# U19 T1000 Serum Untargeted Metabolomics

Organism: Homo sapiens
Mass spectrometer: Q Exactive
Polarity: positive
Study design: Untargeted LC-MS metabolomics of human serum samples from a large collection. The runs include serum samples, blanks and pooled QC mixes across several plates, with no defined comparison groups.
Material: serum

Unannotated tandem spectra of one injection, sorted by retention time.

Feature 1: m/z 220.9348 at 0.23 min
major (> 30 %) | 90.9768
moderate (5–30 %) | 62.9822	82.9451	96.9220	159.0506	160.0539	164.0295	177.0614	178.0648
minor (≤ 5 %) | 164.9207

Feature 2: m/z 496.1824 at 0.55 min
major (> 30 %) | 120.0811	166.0865
moderate (5–30 %) | 63.9118	91.8913	104.0541	121.0843	158.9718	167.0899	305.9863	365.1522

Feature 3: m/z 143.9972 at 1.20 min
major (> 30 %) | 84.9599
moderate (5–30 %) | 100.1122	102.9705	114.1154
minor (≤ 5 %) | 72.0811	98.0603	120.9811	121.9665	125.9867	143.9972

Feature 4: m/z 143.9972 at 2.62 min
major (> 30 %) | 84.9599
moderate (5–30 %) | 100.1122	102.9705	114.1155	120.9811	121.9665
minor (≤ 5 %) | 72.0812	103.9558	120.0240	125.9866

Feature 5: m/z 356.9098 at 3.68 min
major (> 30 %) | 90.9768	220.9348	288.9224
moderate (5–30 %) | 80.9481	330.6881	354.6541
minor (≤ 5 %) | 58.0657	109.0012	238.9706

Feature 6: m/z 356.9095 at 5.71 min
major (> 30 %) | 90.9768	220.9350
moderate (5–30 %) | 80.9481	91.8905	288.9218
minor (≤ 5 %) | 67.0804	168.9195	200.9913	278.8536	349.8205

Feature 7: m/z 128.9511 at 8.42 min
major (> 30 %) | 87.0042	113.9639
moderate (5–30 %) | 77.9990	86.0066	96.0094
minor (≤ 5 %) | 88.9527	98.0136	110.0202	111.9686	112.9670
